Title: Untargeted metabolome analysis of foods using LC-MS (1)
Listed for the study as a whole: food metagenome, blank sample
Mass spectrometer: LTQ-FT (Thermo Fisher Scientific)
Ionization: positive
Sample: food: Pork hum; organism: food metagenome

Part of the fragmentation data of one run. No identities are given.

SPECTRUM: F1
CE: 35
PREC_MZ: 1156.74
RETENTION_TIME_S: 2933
640.626	3.1
676.601	36.9
681.152	8.1
682.454	35.0
772.620	3.6
794.736	10.8
855.586	10.3
958.279	16.6
1016.959	10.3
1087.669	17.1
1106.585	58.4
1107.769	100.0
1113.215	13.5
1120.252	13.8
1134.937	8.0
1138.390	10.8
1139.174	21.4
1148.927	4.6
END

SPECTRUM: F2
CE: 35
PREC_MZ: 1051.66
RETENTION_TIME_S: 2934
496.390	9.4
570.629	29.2
733.165	100.0
839.863	51.4
892.562	66.9
939.438	29.6
993.289	29.1
994.438	38.5
1022.267	21.8
1035.519	80.9
END

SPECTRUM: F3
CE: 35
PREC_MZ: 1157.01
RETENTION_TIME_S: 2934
550.580	21.6
648.561	18.6
731.222	6.2
732.054	21.4
742.754	31.2
794.229	15.0
862.580	23.9
907.693	27.6
922.204	9.0
925.037	28.7
940.024	11.6
955.019	53.7
979.365	40.7
1031.749	33.3
1039.533	29.8
1074.594	51.1
1106.815	33.3
1121.277	100.0
1122.734	50.8
1123.593	12.8
1136.093	84.7
1138.652	34.4
END

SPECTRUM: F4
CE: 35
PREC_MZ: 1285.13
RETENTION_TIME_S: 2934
714.556	23.7
724.046	13.0
742.090	14.1
859.656	20.4
909.997	25.0
1038.622	17.2
1068.169	22.3
1070.444	13.8
1092.198	32.9
1096.567	22.8
1147.848	17.2
1152.838	24.8
1161.922	12.8
1196.803	13.5
1201.419	15.4
1203.287	17.0
1204.441	15.0
1228.830	12.9
1230.777	52.1
1231.667	16.0
1233.204	45.3
1240.055	14.7
1242.413	43.3
1256.400	55.7
1257.699	100.0
1258.838	97.9
1259.693	14.2
1266.500	55.1
END

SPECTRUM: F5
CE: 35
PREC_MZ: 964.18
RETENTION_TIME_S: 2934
412.398	63.6
448.498	22.0
554.597	7.8
656.852	21.9
733.432	43.6
739.863	18.6
783.726	27.1
811.788	72.4
875.635	19.9
878.907	43.3
882.152	100.0
889.057	14.9
926.099	15.6
939.965	95.5
END

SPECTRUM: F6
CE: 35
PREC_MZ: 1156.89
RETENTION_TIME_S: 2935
353.322	6.7
475.952	17.5
501.446	11.5
562.118	11.9
625.526	11.9
749.286	29.1
866.014	13.7
898.856	8.3
921.499	6.4
951.725	15.3
977.690	14.5
983.324	17.1
984.812	19.5
1034.962	15.5
1042.858	30.8
1047.094	12.8
1052.664	27.5
1054.905	10.7
1063.347	33.0
1074.694	10.8
1087.326	16.1
1089.252	12.5
1093.964	42.1
1117.952	40.9
1126.926	69.5
1130.415	13.9
1131.894	100.0
1134.101	36.8
END

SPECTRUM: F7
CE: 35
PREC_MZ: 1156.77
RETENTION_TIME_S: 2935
409.669	28.6
527.524	42.9
786.651	24.2
887.791	21.5
1009.611	100.0
1037.136	96.4
1040.638	14.2
1087.437	17.1
1094.676	24.7
1099.366	37.5
1121.795	44.9
1135.372	98.4
1140.774	63.2
END

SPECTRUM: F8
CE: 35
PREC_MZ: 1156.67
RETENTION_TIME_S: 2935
538.418	15.4
808.886	8.8
820.147	5.6
831.110	22.6
848.610	7.7
861.515	10.7
969.835	10.7
1034.693	9.0
1065.213	4.6
1094.747	3.0
1111.821	12.0
1126.721	63.9
1129.056	9.4
1130.177	100.0
1131.147	15.4
1141.141	12.8
END

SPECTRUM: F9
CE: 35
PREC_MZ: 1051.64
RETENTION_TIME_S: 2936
501.654	7.6
585.597	37.6
679.409	41.3
713.060	39.4
944.558	35.0
980.899	17.2
1023.228	100.0
1031.799	17.7
END

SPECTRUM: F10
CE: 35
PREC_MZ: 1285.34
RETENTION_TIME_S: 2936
774.508	12.9
854.118	11.6
875.557	13.8
983.807	15.9
1068.846	14.4
1094.914	17.6
1098.029	11.9
1139.656	14.5
1151.930	44.5
1161.817	24.8
1162.441	15.5
1164.712	16.4
1165.502	22.7
1172.811	18.1
1177.817	49.5
1179.233	17.7
1206.711	13.4
1241.929	20.0
1246.611	18.9
1254.239	42.0
1256.152	49.0
1257.098	24.9
1261.555	17.2
1263.030	100.0
1263.769	22.4
1264.990	20.6
1266.748	40.9
1272.315	23.4
END

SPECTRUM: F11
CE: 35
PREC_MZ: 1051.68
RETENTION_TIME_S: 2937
341.113	7.1
376.127	9.6
376.810	15.2
628.022	9.7
807.419	11.8
808.546	15.8
841.465	9.3
877.464	34.3
887.566	30.5
894.653	31.3
966.610	21.4
977.329	23.2
981.563	29.0
1006.308	30.6
1021.314	9.8
1033.547	4.8
1034.218	100.0
1036.869	77.0
END

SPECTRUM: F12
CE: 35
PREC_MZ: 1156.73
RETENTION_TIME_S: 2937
323.225	12.7
691.481	23.7
869.571	8.3
908.119	11.8
989.244	42.0
995.298	100.0
1006.307	11.9
1039.500	15.5
1056.637	8.2
1072.298	10.1
1089.519	8.6
1121.673	8.8
1128.024	51.9
END

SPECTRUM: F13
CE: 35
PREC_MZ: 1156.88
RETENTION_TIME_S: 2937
322.787	43.7
335.165	51.8
524.508	18.9
642.480	49.9
839.168	71.0
909.522	45.9
922.330	47.8
926.434	13.7
932.351	39.8
985.996	100.0
992.471	40.2
1015.123	74.0
1025.524	86.7
1037.099	92.6
1039.988	16.3
1041.175	26.3
1043.467	8.5
1067.868	49.5
1136.862	38.7
1142.138	48.0
END

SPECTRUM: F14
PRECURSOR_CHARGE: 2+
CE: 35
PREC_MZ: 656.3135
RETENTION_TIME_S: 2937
186.248	11.7
293.017	31.1
304.373	32.0
331.236	8.8
360.365	15.4
436.148	37.4
443.618	11.9
535.512	22.7
541.868	6.0
568.620	17.5
581.505	42.7
627.934	35.4
630.780	18.6
637.913	40.4
639.313	24.3
644.889	47.3
647.455	16.9
744.896	100.0
797.571	81.2
815.803	52.5
1024.588	12.2
END

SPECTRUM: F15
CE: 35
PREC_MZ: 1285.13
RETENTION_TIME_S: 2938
876.406	40.3
914.896	79.2
939.543	9.0
1093.215	13.0
1110.615	63.5
1128.454	100.0
1202.817	16.0
1228.937	86.6
1256.712	48.4
1262.604	53.3
1266.570	31.5
END

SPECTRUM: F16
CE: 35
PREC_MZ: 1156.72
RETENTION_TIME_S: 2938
428.347	14.5
567.523	67.6
603.331	83.2
794.058	42.2
812.035	20.0
936.570	47.6
958.375	4.6
977.732	100.0
983.755	8.6
998.650	13.4
1040.547	31.8
1047.221	38.3
1081.724	16.1
1107.196	12.8
1121.696	11.2
1139.527	26.8
END

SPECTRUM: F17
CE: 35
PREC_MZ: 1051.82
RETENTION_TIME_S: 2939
540.299	46.6
596.209	16.9
625.481	56.3
774.827	16.0
782.146	25.9
798.684	90.3
799.708	9.6
886.961	100.0
887.844	47.4
947.993	40.0
949.725	27.5
981.819	15.1
1036.625	8.2
END

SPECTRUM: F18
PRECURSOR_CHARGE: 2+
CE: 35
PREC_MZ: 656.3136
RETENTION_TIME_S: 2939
279.178	8.4
281.386	23.9
395.279	8.8
474.057	12.8
479.021	32.3
485.386	15.5
491.515	13.6
507.244	31.0
531.984	56.1
549.442	30.6
556.808	46.7
581.130	26.8
583.504	16.5
585.505	26.8
605.479	12.5
621.440	100.0
626.569	15.7
627.519	17.9
638.138	39.5
639.198	22.4
726.749	73.7
731.337	15.7
759.486	14.8
816.116	26.0
845.241	16.0
910.678	15.3
974.654	18.2
1005.910	7.6
END

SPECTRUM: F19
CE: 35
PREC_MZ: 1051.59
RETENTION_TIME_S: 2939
508.863	3.6
566.203	42.1
609.689	13.9
666.699	8.7
736.158	2.4
921.969	34.7
968.594	34.1
993.045	47.2
1018.533	100.0
1019.224	79.8
END

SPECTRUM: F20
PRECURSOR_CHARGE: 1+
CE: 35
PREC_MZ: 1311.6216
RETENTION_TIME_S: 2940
779.295	13.5
1030.313	13.4
1042.841	18.2
1094.722	9.9
1114.034	16.0
1118.120	28.3
1120.793	9.6
1125.680	10.7
1133.613	16.4
1156.443	61.0
1157.301	15.3
1162.450	38.1
1185.609	8.3
1190.355	49.9
1204.143	10.3
1206.429	60.9
1232.239	19.0
1240.676	9.6
1241.761	7.9
1256.600	84.0
1258.720	7.3
1265.776	17.7
1267.346	16.4
1274.217	100.0
1277.937	50.4
1293.665	12.1
1296.689	50.9
1297.948	8.3
END

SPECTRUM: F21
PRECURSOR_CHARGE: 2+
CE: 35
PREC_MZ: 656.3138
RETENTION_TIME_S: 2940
351.356	30.2
413.457	24.7
435.291	27.8
444.669	43.0
482.517	33.7
490.260	37.8
525.453	25.4
573.885	60.6
580.982	43.0
596.629	32.4
621.701	96.4
630.451	27.9
636.206	42.2
638.477	71.6
643.541	54.5
645.460	25.5
706.175	54.0
710.042	52.5
717.910	24.8
741.006	80.6
764.846	38.9
812.375	32.8
814.188	36.6
857.253	50.4
868.576	61.8
925.746	100.0
982.780	30.5
1176.858	31.6
END

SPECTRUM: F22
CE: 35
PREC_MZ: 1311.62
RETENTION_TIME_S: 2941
494.046	6.4
546.386	8.2
549.785	7.9
659.035	22.1
780.793	14.3
810.166	6.3
876.656	14.0
897.707	10.7
920.365	28.5
922.859	2.5
1023.854	11.1
1046.161	5.8
1068.558	10.2
1137.797	14.2
1151.899	9.0
1163.517	19.1
1176.937	21.1
1180.917	6.8
1185.907	8.9
1192.979	3.9
1204.166	19.5
1216.148	4.7
1225.594	12.6
1244.577	17.0
1269.547	37.1
1271.772	3.8
1285.020	54.4
1296.547	100.0
END

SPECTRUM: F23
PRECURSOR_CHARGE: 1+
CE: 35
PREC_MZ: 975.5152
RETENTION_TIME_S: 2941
411.257	9.7
562.640	17.8
606.506	25.4
615.466	44.8
623.489	8.2
642.545	36.1
664.657	36.9
674.579	63.4
702.581	44.8
739.554	30.7
769.620	18.9
779.108	45.6
791.530	34.9
811.770	9.2
860.565	22.4
885.287	45.2
890.604	10.3
894.942	56.3
901.541	50.7
921.819	64.1
930.666	31.2
940.403	24.4
943.026	100.0
953.115	73.4
957.542	22.8
END

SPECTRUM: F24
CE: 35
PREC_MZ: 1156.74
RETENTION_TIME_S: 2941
609.721	69.8
668.755	13.4
717.074	57.1
723.086	79.2
783.241	41.7
795.448	48.7
974.112	94.6
992.746	41.2
994.495	33.3
1053.440	78.0
1075.970	29.7
1091.922	100.0
1116.092	69.0
1137.843	19.2
1140.090	59.3
END

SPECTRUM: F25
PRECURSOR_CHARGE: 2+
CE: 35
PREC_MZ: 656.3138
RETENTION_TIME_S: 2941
281.149	16.8
310.207	5.7
317.568	5.1
359.628	5.1
364.538	13.2
411.291	13.6
450.581	5.9
462.342	46.4
517.889	47.9
526.451	14.0
527.598	18.4
567.271	7.7
599.402	22.4
612.695	46.4
628.570	27.7
638.584	100.0
639.283	12.9
730.104	12.8
784.513	86.1
835.857	8.2
855.067	12.5
869.510	16.9
955.365	9.7
1240.701	4.7
END

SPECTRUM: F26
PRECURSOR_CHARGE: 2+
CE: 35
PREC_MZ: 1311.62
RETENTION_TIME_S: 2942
1248.168	7.2
1249.243	6.4
1354.608	7.9
1392.941	10.5
1583.953	6.8
1838.227	34.7
1851.558	33.6
1857.641	8.0
1899.475	24.9
1910.069	6.9
1924.964	6.8
1928.709	14.5
1936.819	18.0
1938.655	59.7
1943.553	100.0
1947.394	14.5
1949.246	11.4
1953.093	10.2
1958.184	19.1
1973.003	34.4
1984.131	15.1
1985.492	48.8
1987.309	13.1
1988.967	71.6
1992.892	6.1
1994.949	84.9
1996.407	7.1
1997.955	23.0
END

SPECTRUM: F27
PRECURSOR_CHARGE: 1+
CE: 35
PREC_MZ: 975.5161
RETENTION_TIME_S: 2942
326.276	8.9
349.265	22.0
392.220	6.0
457.308	7.0
463.545	13.9
522.440	6.2
523.798	12.6
615.408	15.1
623.909	10.4
625.366	8.9
644.722	6.0
674.279	16.8
712.938	14.6
717.784	32.7
745.583	6.2
747.270	9.3
812.437	44.7
847.615	18.2
862.329	15.0
878.723	13.4
895.582	10.3
896.381	100.0
906.704	12.2
922.504	26.9
930.474	17.2
947.800	6.3
957.394	17.9
960.814	19.5
END

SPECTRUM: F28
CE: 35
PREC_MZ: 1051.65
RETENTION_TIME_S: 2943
481.092	15.2
707.453	14.4
737.375	25.8
742.571	27.9
744.470	28.9
878.845	100.0
887.255	84.7
917.943	89.6
955.709	81.2
987.126	13.3
1026.162	12.4
1028.657	88.4
1040.245	50.3
END

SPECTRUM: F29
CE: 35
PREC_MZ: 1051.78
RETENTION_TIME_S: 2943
482.321	46.4
708.499	11.6
784.640	39.7
824.448	14.9
843.571	18.6
850.802	30.7
852.389	50.0
890.372	42.7
907.575	11.0
920.546	29.4
932.597	38.8
948.476	18.1
949.665	45.5
969.619	61.0
976.108	70.6
981.384	98.3
1008.895	24.4
1010.749	34.9
1014.076	16.5
1016.570	15.1
1030.080	100.0
1035.644	26.8
END

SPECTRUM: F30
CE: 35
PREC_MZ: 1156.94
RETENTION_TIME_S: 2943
640.682	19.9
780.602	7.6
875.890	47.8
886.534	31.3
972.634	14.8
978.162	27.9
991.090	11.7
1035.419	11.0
1040.617	27.7
1074.559	28.1
1078.510	49.5
1094.252	16.5
1100.209	6.0
1109.112	11.3
1120.823	30.4
1123.712	11.8
1126.419	10.5
1131.241	100.0
1135.917	74.0
1138.854	10.0
1139.460	11.9
END

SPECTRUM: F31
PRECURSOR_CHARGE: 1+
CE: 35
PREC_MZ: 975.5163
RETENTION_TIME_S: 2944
387.201	11.7
456.954	42.7
535.274	6.8
579.662	8.9
593.015	36.3
597.312	37.3
643.285	28.0
683.614	30.1
763.678	17.1
776.613	6.0
792.657	21.9
813.030	100.0
834.703	16.0
837.462	2.4
859.456	23.1
862.750	4.1
876.800	11.7
877.475	78.1
889.637	23.9
898.506	5.3
911.620	38.9
913.560	9.8
961.925	78.8
END

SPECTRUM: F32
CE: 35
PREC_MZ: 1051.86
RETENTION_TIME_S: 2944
445.525	5.9
584.503	12.6
663.051	10.9
685.570	9.4
704.409	14.7
737.473	12.2
762.229	29.5
778.312	9.3
809.640	12.3
818.533	51.4
824.553	52.8
825.309	19.8
836.766	8.4
842.462	7.9
857.470	25.6
887.227	88.9
887.864	35.1
936.418	19.2
938.327	16.1
939.773	27.1
950.391	21.4
989.296	12.9
1005.189	32.1
1009.640	16.6
1024.288	24.1
1028.365	37.4
1031.822	100.0
1034.800	57.2
END

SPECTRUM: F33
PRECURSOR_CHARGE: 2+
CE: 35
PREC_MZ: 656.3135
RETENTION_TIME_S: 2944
358.221	21.1
461.565	94.8
464.493	20.6
488.493	32.1
497.357	24.0
498.458	23.4
501.828	32.6
539.265	24.0
550.320	21.6
575.662	24.3
587.554	55.3
593.997	92.9
596.960	23.0
602.733	38.5
611.428	59.5
624.719	23.8
636.164	100.0
638.178	26.8
639.070	36.2
641.318	25.8
680.945	79.9
771.068	20.0
835.505	44.5
859.039	54.6
863.322	54.2
982.774	16.1
1100.669	17.2
1137.933	22.9
END

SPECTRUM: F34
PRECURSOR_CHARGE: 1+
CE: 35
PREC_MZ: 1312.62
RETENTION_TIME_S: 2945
475.237	17.5
527.734	13.3
654.533	20.1
682.183	22.1
883.157	18.3
1009.733	22.8
1025.582	36.4
1072.791	13.9
1074.892	29.8
1094.823	52.7
1126.029	25.8
1153.962	14.7
1173.402	32.6
1197.809	37.6
1207.390	78.4
1214.770	66.6
1231.482	25.4
1237.240	52.2
1247.009	31.8
1265.722	15.1
1268.918	13.5
1274.466	24.0
1279.094	100.0
1283.666	73.5
1285.525	74.6
1286.659	31.9
1295.279	16.8
1299.681	66.0
END

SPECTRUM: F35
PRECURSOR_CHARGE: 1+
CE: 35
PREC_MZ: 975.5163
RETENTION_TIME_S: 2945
388.916	6.1
458.333	10.2
556.443	9.6
557.934	11.0
575.345	4.9
580.296	20.3
582.441	14.1
597.822	25.6
615.314	4.4
657.791	5.0
672.148	2.8
710.713	9.6
780.699	7.1
805.374	11.5
825.359	21.7
863.872	7.1
868.475	19.9
911.530	12.1
931.682	17.2
936.487	23.1
940.139	23.5
941.778	20.3
953.664	10.7
959.751	9.6
961.099	100.0
962.243	43.1
END

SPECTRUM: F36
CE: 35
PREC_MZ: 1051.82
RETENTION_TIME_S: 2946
365.733	20.9
399.233	23.4
460.865	11.9
525.381	7.6
643.432	27.1
680.837	32.8
692.825	24.8
718.677	6.2
740.394	18.0
742.572	11.3
800.950	38.1
847.557	13.2
877.073	36.8
930.699	45.5
937.104	11.4
939.682	40.6
969.647	59.9
977.223	24.7
981.850	66.9
987.649	33.1
1025.669	31.4
1026.270	100.0
1029.566	35.4
1033.537	19.6
1034.696	11.4
1035.701	21.9
1036.903	29.5
1037.912	94.1
END

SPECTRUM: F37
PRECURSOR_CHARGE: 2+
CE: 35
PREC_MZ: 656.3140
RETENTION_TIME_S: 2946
397.212	21.4
406.178	17.7
429.575	21.4
447.393	21.3
463.256	21.5
481.842	40.6
491.129	24.2
492.289	24.9
507.145	17.8
533.379	30.5
559.434	24.9
574.351	23.6
586.417	27.4
591.073	68.2
598.191	100.0
638.041	53.2
638.904	19.7
642.104	31.0
692.937	45.7
768.178	36.2
787.097	53.6
789.621	73.3
830.062	19.0
830.966	23.1
975.725	19.5
1005.999	34.1
1030.993	32.1
1068.909	28.1
END

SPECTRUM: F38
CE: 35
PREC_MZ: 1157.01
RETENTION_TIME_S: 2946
403.260	2.7
621.420	16.6
662.612	12.6
732.106	12.2
783.378	12.5
871.335	21.6
880.917	21.0
910.783	12.6
1020.924	30.0
1024.387	100.0
1038.056	5.1
1057.252	8.3
1059.746	29.1
1084.641	39.8
1090.055	11.8
1100.340	79.9
1103.137	14.8
1138.816	23.9
END

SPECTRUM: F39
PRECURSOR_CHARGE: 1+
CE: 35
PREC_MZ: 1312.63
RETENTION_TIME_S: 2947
577.368	23.6
640.579	25.6
660.621	35.6
668.439	16.6
673.746	54.2
729.294	36.5
824.174	28.9
853.378	87.3
908.131	16.7
947.581	16.2
961.598	22.4
965.074	71.6
998.907	38.8
1075.649	31.4
1087.478	25.8
1138.615	38.5
1151.746	22.7
1194.757	99.6
1196.561	20.5
1205.206	79.9
1212.700	35.4
1223.636	64.4
1242.023	22.8
1276.158	49.4
1279.037	100.0
1286.734	76.4
1295.434	31.2
1299.045	18.3
END

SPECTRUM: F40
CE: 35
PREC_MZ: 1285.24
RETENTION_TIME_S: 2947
586.685	52.0
714.211	25.5
830.511	18.0
864.532	18.8
983.066	23.4
1011.709	25.8
1036.748	25.4
1052.953	30.2
1094.685	47.1
1095.821	30.2
1134.487	38.1
1151.460	24.1
1153.845	22.1
1197.699	26.3
1201.685	18.1
1203.885	22.9
1206.848	25.7
1212.820	35.5
1233.524	26.9
1251.617	28.6
1252.326	61.8
1253.640	33.8
1255.127	16.2
1257.104	82.6
1258.909	59.7
1259.604	100.0
1261.100	68.9
1265.125	55.4
END

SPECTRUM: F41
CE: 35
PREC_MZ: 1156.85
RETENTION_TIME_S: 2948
478.585	21.2
481.179	9.1
552.368	10.9
654.504	9.9
668.326	5.0
748.760	8.4
782.377	5.6
789.983	3.4
817.665	5.7
955.097	17.7
1019.544	23.0
1040.155	35.5
1073.689	21.1
1107.114	11.4
1118.620	14.3
1119.631	12.3
1128.426	42.3
1133.647	30.0
1138.122	100.0
1139.243	11.7
1142.671	14.7
END

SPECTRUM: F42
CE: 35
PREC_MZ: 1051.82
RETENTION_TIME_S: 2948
410.291	4.2
488.688	13.5
509.224	19.5
609.392	24.0
643.366	5.9
662.036	22.8
694.631	20.1
737.497	18.3
787.660	13.8
820.715	8.0
872.073	16.1
878.874	32.0
887.592	100.0
939.890	16.4
949.388	8.1
960.849	27.5
987.376	13.5
1012.727	6.6
1014.493	28.1
1024.766	11.1
1029.802	8.9
1034.271	7.8
1035.011	21.7
END

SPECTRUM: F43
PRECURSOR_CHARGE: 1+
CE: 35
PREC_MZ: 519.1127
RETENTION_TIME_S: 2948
271.080	100.0
433.096	12.2
END

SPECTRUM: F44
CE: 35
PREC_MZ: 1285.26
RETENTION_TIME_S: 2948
645.730	6.8
672.642	15.7
714.591	9.8
844.035	9.3
900.545	7.7
909.847	11.0
943.125	10.8
972.160	8.5
983.655	10.9
1018.980	27.6
1054.296	9.7
1062.407	8.0
1088.416	23.7
1151.822	6.9
1153.026	7.2
1163.447	16.7
1184.722	7.2
1201.342	10.1
1212.299	8.3
1230.149	10.8
1235.943	29.2
1240.689	15.3
1242.013	48.6
1256.154	100.0
1258.379	14.7
1261.242	38.1
1263.918	19.4
1267.205	14.2
END

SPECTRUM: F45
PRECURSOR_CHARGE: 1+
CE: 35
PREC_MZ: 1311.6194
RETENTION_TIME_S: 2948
654.327	14.5
682.587	25.8
733.963	20.4
872.123	18.3
911.881	13.6
955.707	16.5
973.779	21.7
978.505	14.4
979.877	13.7
993.501	31.9
1007.481	40.2
1099.308	29.7
1142.877	14.2
1168.862	72.0
1173.563	53.0
1184.707	25.1
1206.073	48.4
1226.499	26.2
1232.191	19.6
1247.807	33.2
1255.223	16.9
1257.671	60.3
1265.516	17.2
1270.427	48.4
1283.401	34.1
1286.951	35.2
1291.185	25.5
1294.861	100.0
END

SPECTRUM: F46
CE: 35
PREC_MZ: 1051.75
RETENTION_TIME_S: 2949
331.692	10.8
586.281	9.3
647.035	11.8
719.457	16.0
725.511	10.7
737.554	15.0
746.696	9.1
748.679	10.2
761.454	39.5
783.011	10.2
794.969	9.3
795.662	18.0
819.735	16.5
836.579	9.2
838.274	27.6
865.162	20.0
878.804	60.4
887.022	100.0
887.741	57.2
888.776	37.1
911.777	11.8
937.824	20.3
939.481	10.0
986.613	21.4
1026.063	42.9
1028.223	15.8
1033.540	8.9
1034.562	36.7
END

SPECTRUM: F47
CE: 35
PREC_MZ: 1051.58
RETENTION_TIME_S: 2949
491.484	2.6
610.265	6.9
647.011	8.0
737.546	19.0
810.806	4.0
826.488	2.6
836.352	10.7
838.449	8.0
868.817	11.2
878.082	2.4
879.379	11.3
887.074	100.0
946.313	7.4
969.338	14.9
970.021	4.2
1017.418	11.4
1025.091	6.7
1033.372	4.1
1034.178	10.9
1036.451	6.7
END

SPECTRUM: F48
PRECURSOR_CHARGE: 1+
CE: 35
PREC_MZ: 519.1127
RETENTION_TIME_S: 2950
271.057	100.0
433.099	12.4
END

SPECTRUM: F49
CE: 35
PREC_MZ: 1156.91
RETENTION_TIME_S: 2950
578.634	9.7
583.488	10.5
675.085	9.2
682.584	9.6
792.829	7.4
817.865	26.3
825.438	2.8
826.653	37.1
914.273	8.4
929.045	20.6
949.919	14.7
983.798	14.3
1003.751	6.3
1029.418	34.1
1037.760	11.2
1044.001	16.4
1049.772	16.9
1063.352	100.0
1065.022	50.6
1073.279	91.5
1081.794	9.8
1111.435	9.0
1118.785	44.5
1133.893	12.8
1137.484	15.3
1139.609	20.0
END

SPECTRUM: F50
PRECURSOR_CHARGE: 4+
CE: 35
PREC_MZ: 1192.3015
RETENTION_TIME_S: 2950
995.044	3.6
1338.473	6.5
1392.021	3.4
1778.959	10.9
1850.816	12.0
1851.861	4.0
1853.048	3.5
1875.980	6.6
1896.503	100.0
1921.574	7.8
1923.826	4.0
1927.359	22.0
1928.461	71.0
1930.934	5.2
1932.461	4.8
1953.932	8.6
1956.763	63.7
1957.708	51.7
1960.610	4.5
1961.469	3.3
1962.850	12.9
1970.860	7.1
1973.635	5.1
1988.274	27.7
1989.554	6.6
1992.944	37.2
1996.995	23.2
1998.579	84.9
END

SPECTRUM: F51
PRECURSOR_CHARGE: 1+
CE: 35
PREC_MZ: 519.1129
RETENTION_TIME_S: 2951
271.120	100.0
433.019	13.7
END
